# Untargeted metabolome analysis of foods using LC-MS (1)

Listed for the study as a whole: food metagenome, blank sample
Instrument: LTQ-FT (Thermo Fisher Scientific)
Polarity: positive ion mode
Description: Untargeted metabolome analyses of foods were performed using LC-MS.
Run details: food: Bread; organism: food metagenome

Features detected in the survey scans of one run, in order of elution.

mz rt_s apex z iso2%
618.709 2306 2.4e4 - -
424.965 2306 2.3e4 - -
394.611 2306 2.2e4 - -
565.156 2308 6.6e4 1 -
565.924 2308 2.6e4 - -
926.742 2310 9.2e4 3 -
986.354 2310 2.9e4 - -
734.325 2310 2.5e4 - -
707.656 2312 2.8e4 - -
639.100 2312 2.5e4 - -
424.955 2312 2.2e4 - -
778.421 2314 2.6e4 2 -
837.199 2316 3.7e4 2 -
1115.933 2318 5.2e4 3 -
837.450 2318 4.3e4 2 -
600.836 2318 3.4e4 - -
613.839 2318 3.0e4 - -
600.585 2318 3.0e4 2 -
690.568 2318 3.0e4 - -
545.799 2320 4.9e4 2 -
721.663 2320 3.6e4 - -
616.668 2320 2.9e4 3 -
562.650 2322 8.4e4 3 -
841.438 2322 4.2e4 2 -
721.231 2322 2.9e4 - -
678.738 2322 2.6e4 1 -
841.271 2322 2.5e4 3 -
678.938 2324 5.0e4 - -
679.138 2324 4.1e4 - -
721.519 2324 4.0e4 - -
848.422 2324 4.0e4 2 -
721.376 2324 4.0e4 - -
679.340 2324 3.9e4 - -
848.671 2324 3.4e4 2 -
679.539 2324 2.6e4 - -
720.952 2324 2.5e4 - -
656.678 2324 2.4e4 3 -
520.953 2326 9.4e4 3 -
838.193 2326 3.3e4 - -
841.772 2326 3.2e4 - -
634.023 2328 3.8e4 - -
633.857 2328 3.6e4 3 -
521.262 2328 3.2e4 2 -
721.150 2328 3.0e4 - -
760.627 2328 2.9e4 - -
720.752 2328 2.8e4 - -
581.334 2330 3.2e4 3 -
597.808 2330 2.5e4 - -
543.592 2330 2.3e4 - -
1073.246 2332 4.7e4 3 -
621.854 2332 2.4e4 - -
602.661 2334 4.9e4 3 -
797.680 2336 2.6e4 - -
547.653 2338 8.9e4 3 -
1027.220 2338 6.5e4 3 -
690.541 2338 4.5e4 - -
820.976 2338 2.9e4 - -
552.436 2338 2.7e4 - -
683.874 2338 2.5e4 2 -
656.731 2340 1.2e5 - -
688.741 2340 6.5e4 - -
688.540 2340 5.0e4 - -
860.676 2340 4.4e4 - -
688.940 2340 3.9e4 - -
860.425 2340 3.3e4 2 -
689.141 2340 2.9e4 - -
688.340 2340 2.4e4 1 -
822.463 2342 5.2e4 2 -
981.320 2342 2.5e4 - -
690.562 2343 4.2e4 - -
613.836 2343 3.7e4 - -
740.360 2343 3.7e4 3 -
789.210 2343 3.5e4 - -
1008.887 2343 2.7e4 3 -
424.968 2343 2.3e4 - -
1144.708 2345 3.2e4 - -
1084.579 2347 6.1e4 3 -
515.492 2347 4.8e4 - -
613.824 2347 4.0e4 - -
813.934 2347 2.7e4 - -
552.443 2347 2.6e4 - -
1144.539 2347 2.5e4 3 -
723.885 2349 2.6e4 2 -
1145.041 2349 2.6e4 - -
547.501 2349 2.3e4 - -
684.626 2351 2.3e4 - -
786.900 2351 2.2e4 - -
773.671 2353 1.1e5 - -
773.170 2353 6.8e4 1 -
1036.569 2353 4.8e4 - -
1036.903 2353 3.8e4 - -
786.649 2353 2.7e4 2 -
818.445 2353 2.3e4 - -
1037.238 2353 2.2e4 - -
773.168 2355 6.5e4 1 -
803.946 2355 4.6e4 2 -
608.344 2355 4.0e4 2 -
608.678 2357 9.4e4 - -
608.511 2357 8.2e4 2 -
730.012 2357 5.2e4 - -
730.212 2357 4.7e4 - -
730.412 2357 4.0e4 - -
649.327 2357 3.6e4 3 -
789.180 2357 2.6e4 - -
587.314 2359 2.8e4 2 -
690.547 2359 2.7e4 - -
729.811 2360 3.2e4 1 -
798.153 2362 1.2e5 2 -
639.124 2362 9.9e4 - -
875.988 2362 8.8e4 - -
638.523 2362 7.4e4 1 -
797.903 2362 5.5e4 1 -
1019.897 2362 2.8e4 - -
638.924 2364 1.2e5 - -
798.404 2364 1.2e5 - -
875.738 2364 7.3e4 2 -
639.324 2364 4.2e4 - -
875.487 2364 4.2e4 1 -
613.127 2364 4.0e4 - -
690.533 2364 4.0e4 - -
511.891 2364 2.8e4 - -
1149.378 2364 2.2e4 3 -
627.369 2366 4.5e4 3 -
639.363 2366 4.1e4 2 -
417.214 2366 3.6e4 1 -
613.329 2366 3.2e4 - -
1149.544 2366 2.8e4 - -
806.812 2366 2.8e4 - -
852.149 2366 2.7e4 3 -
985.320 2366 2.6e4 - -
639.614 2368 6.5e4 - -
585.813 2368 2.6e4 2 -
616.288 2368 2.5e4 1 -
586.063 2370 3.4e4 - -
764.934 2370 2.4e4 - -
818.774 2372 4.2e4 3 -
796.632 2372 2.9e4 2 -
747.390 2372 2.3e4 - -
658.933 2374 5.7e4 - -
659.134 2374 5.1e4 - -
823.415 2374 4.5e4 2 -
1190.217 2374 2.5e4 - -
1019.614 2374 2.3e4 - -
1011.755 2376 7.3e4 - -
1012.039 2376 6.0e4 - -
1020.331 2376 5.5e4 - -
823.667 2376 4.6e4 - -
1020.472 2376 4.1e4 - -
1020.616 2376 4.0e4 - -
1180.212 2376 3.9e4 - -
659.335 2376 3.1e4 - -
837.736 2376 2.8e4 - -
658.732 2376 2.6e4 - -
1180.045 2376 2.3e4 3 -
1019.901 2378 6.2e4 - -
1012.327 2378 5.0e4 - -
1019.757 2378 4.2e4 - -
908.823 2378 4.1e4 3 -
1180.544 2378 4.1e4 - -
1020.044 2380 6.3e4 - -
1020.187 2380 5.8e4 - -
1011.611 2380 4.3e4 - -
598.823 2380 3.1e4 - -
798.095 2380 2.3e4 - -
1011.897 2383 8.4e4 1 -
1012.182 2385 4.4e4 - -
1011.466 2385 3.8e4 1 -
559.346 2385 2.6e4 - -
987.872 2387 5.8e4 3 -
690.523 2387 4.0e4 - -
613.799 2387 3.7e4 - -
789.167 2387 3.1e4 - -
552.422 2387 2.7e4 - -
424.941 2387 2.4e4 - -
728.911 2389 3.3e4 - -
914.465 2389 2.5e4 2 -
596.004 2389 2.4e4 2 -
537.288 2389 2.2e4 3 -
583.332 2391 8.8e4 - -
582.931 2391 5.2e4 1 -
715.405 2391 3.1e4 - -
728.412 2391 2.7e4 2 -
583.131 2393 8.0e4 - -
596.338 2393 4.5e4 - -
728.663 2393 4.0e4 2 -
596.171 2393 3.7e4 3 -
583.532 2393 3.4e4 - -
715.604 2393 2.5e4 - -
713.034 2393 2.4e4 3 -
609.822 2393 2.3e4 - -
756.119 2395 1.2e5 2 -
755.867 2395 7.2e4 2 -
641.526 2395 4.2e4 - -
801.657 2395 3.5e4 2 -
866.442 2395 2.7e4 3 -
1380.968 2395 2.2e4 - -
690.509 2397 4.0e4 - -
613.787 2397 3.9e4 - -
789.152 2397 2.9e4 - -
552.412 2397 2.6e4 - -
394.583 2397 2.3e4 - -
424.934 2397 2.2e4 - -
919.842 2400 7.4e4 - -
919.642 2400 7.4e4 - -
919.441 2400 4.5e4 1 -
697.364 2400 3.2e4 - -
784.909 2400 2.6e4 2 -
641.727 2400 2.4e4 - -
920.044 2402 4.6e4 - -
686.908 2402 2.6e4 2 -
729.369 2404 4.5e4 - -
729.117 2404 3.8e4 - -
1015.498 2404 3.0e4 2 -
728.867 2404 2.9e4 - -
855.484 2406 8.3e4 2 -
865.467 2406 2.3e4 - -
912.163 2408 6.4e4 3 -
659.016 2408 4.1e4 3 -
643.012 2410 1.0e5 3 -
570.797 2410 3.3e4 2 -
785.088 2410 2.5e4 3 -
1025.569 2412 2.6e4 3 -
787.407 2414 5.6e4 3 -
766.246 2419 3.1e4 - -
742.640 2419 3.0e4 - -
1197.311 2421 2.9e4 - -
831.402 2421 2.6e4 2 -
1161.949 2422 2.5e4 - -
635.745 2424 3.3e4 - -
1162.283 2424 2.5e4 - -
734.360 2426 5.9e4 2 -
734.108 2426 5.0e4 2 -
613.798 2426 3.1e4 - -
1013.035 2426 2.8e4 - -
613.816 2429 4.0e4 - -
678.370 2429 3.2e4 - -
789.190 2429 2.9e4 - -
571.317 2429 2.6e4 2 -
552.438 2431 2.8e4 - -
678.119 2431 2.8e4 2 -
571.568 2431 2.6e4 - -
424.955 2431 2.4e4 - -
874.467 2435 4.8e4 - -
492.311 2435 4.4e4 2 -
1164.954 2435 3.5e4 3 -
874.217 2435 3.3e4 2 -
832.243 2435 2.7e4 - -
873.966 2437 2.4e4 1 -
305.161 2442 1.1e5 1 -
866.371 2442 8.0e4 1 13
560.788 2442 4.4e4 2 -
981.025 2442 2.3e4 - -
643.364 2444 1.2e5 2 -
690.531 2444 4.3e4 - -
613.807 2444 4.2e4 - -
789.173 2444 3.1e4 - -
634.322 2444 2.6e4 2 -
424.949 2444 2.5e4 - -
394.597 2444 2.4e4 - -
601.662 2446 3.0e4 3 -
552.429 2446 2.7e4 - -
1000.463 2446 2.3e4 - -
1000.891 2447 3.2e4 - -
569.321 2450 4.0e4 2 -
1000.321 2450 2.4e4 - -
678.012 2452 5.2e4 - -
798.774 2452 2.3e4 3 -
570.810 2454 7.6e4 2 -
571.061 2454 7.0e4 - -
690.563 2454 3.7e4 - -
760.744 2454 2.5e4 3 -
571.563 2456 2.2e4 - -
678.345 2458 4.3e4 - -
701.690 2458 2.6e4 3 -
687.594 2458 2.5e4 - -
690.537 2460 4.0e4 - -
735.407 2460 4.0e4 2 -
613.814 2460 3.6e4 - -
719.875 2460 2.4e4 - -
552.433 2460 2.3e4 - -
720.125 2461 3.2e4 - -
690.551 2461 2.8e4 - -
735.156 2461 2.7e4 2 -
1029.355 2463 5.3e4 - -
1029.154 2463 4.7e4 1 -
484.245 2463 4.2e4 - -
1029.755 2463 2.8e4 - -
857.459 2463 2.6e4 - -
1028.955 2463 2.4e4 1 -
857.794 2466 7.2e4 3 -
857.627 2466 4.2e4 3 -
623.993 2466 4.1e4 3 -
1029.554 2466 4.0e4 - -
720.376 2466 3.7e4 - -
613.839 2470 4.1e4 - -
885.463 2472 4.3e4 - -
690.569 2472 4.3e4 - -
789.213 2472 3.1e4 - -
885.798 2472 2.8e4 - -
552.459 2472 2.8e4 - -
394.617 2472 2.3e4 - -
702.382 2474 3.5e4 2 -
648.767 2476 3.1e4 - -
633.851 2476 3.0e4 - -
633.600 2476 2.6e4 - -
648.566 2479 2.8e4 - -
690.536 2481 4.3e4 - -
612.990 2483 5.4e4 3 -
613.827 2487 4.0e4 - -
785.187 2487 3.8e4 2 -
552.447 2487 2.6e4 - -
642.692 2487 2.4e4 3 -
1245.041 2487 2.4e4 - -
1299.670 2487 2.3e4 - -
785.438 2488 7.3e4 - -
854.461 2488 4.3e4 2 -
816.438 2488 4.0e4 - -
680.366 2488 3.9e4 3 -
563.972 2488 3.0e4 3 -
888.642 2488 2.4e4 2 -
680.531 2491 3.7e4 - -
1299.471 2491 3.5e4 - -
785.938 2491 3.3e4 - -
613.839 2491 2.8e4 - -
888.805 2491 2.7e4 3 -
816.639 2491 2.4e4 - -
816.238 2491 2.4e4 - -
1066.569 2493 3.1e4 - -
888.975 2495 5.3e4 - -
719.873 2495 2.4e4 2 -
519.809 2497 2.7e4 - -
790.406 2497 2.3e4 - -
577.333 2499 4.0e4 - -
721.665 2499 3.3e4 - -
721.414 2499 3.1e4 2 -
643.611 2499 3.0e4 - -
577.533 2499 2.9e4 - -
643.360 2500 2.6e4 - -
178.086 2500 2.4e4 - -
1037.699 2505 2.3e4 - -
412.210 2507 2.2e4 - -
613.813 2509 3.2e4 - -
552.433 2509 2.3e4 - -
810.919 2515 9.8e4 2 -
940.474 2517 3.1e4 2 -
696.887 2517 2.8e4 2 -
630.303 2520 4.9e4 1 -
607.829 2520 4.8e4 - -
607.578 2520 4.5e4 2 -
605.071 2520 2.7e4 - -
604.821 2520 2.7e4 2 -
537.700 2522 5.6e4 - -
789.171 2522 3.5e4 - -
1277.657 2522 2.7e4 - -
1277.852 2522 2.7e4 - -
537.899 2522 2.6e4 - -
810.103 2522 2.2e4 - -
671.622 2524 8.5e4 2 -
537.499 2524 6.5e4 - -
671.371 2524 4.9e4 2 -
537.298 2526 4.9e4 - -
424.940 2526 2.4e4 - -
752.074 2528 6.2e4 3 -
565.058 2528 6.1e4 - -
690.547 2531 4.4e4 - -
784.425 2531 3.4e4 3 -
1058.568 2531 2.9e4 - -
394.594 2533 2.6e4 - -
568.336 2535 4.0e4 2 -
857.115 2535 2.8e4 - -
882.307 2536 3.4e4 - -
882.137 2536 3.0e4 3 -
486.930 2538 3.3e4 3 -
690.531 2540 4.8e4 - -
552.429 2540 2.9e4 - -
424.947 2540 2.7e4 - -
722.652 2542 3.3e4 - -
722.152 2544 8.4e4 - -
722.402 2544 8.1e4 - -
573.299 2544 5.5e4 3 -
721.901 2544 5.4e4 1 -
693.142 2546 4.0e4 2 -
740.907 2546 3.2e4 - -
683.381 2546 2.5e4 2 -
693.893 2546 2.3e4 - -
693.393 2548 6.0e4 - -
732.160 2548 6.0e4 - -
1299.143 2548 2.9e4 - -
741.157 2548 2.4e4 - -
468.250 2551 4.8e4 1 -
1299.394 2551 3.4e4 - -
642.326 2551 3.1e4 - -
731.910 2551 3.0e4 2 -
811.396 2553 3.3e4 3 -
1216.591 2553 2.8e4 2 -
933.190 2555 4.5e4 3 -
781.219 2555 3.2e4 - -
1028.852 2555 2.9e4 - -
700.896 2557 9.0e4 - -
913.321 2559 2.6e4 3 -
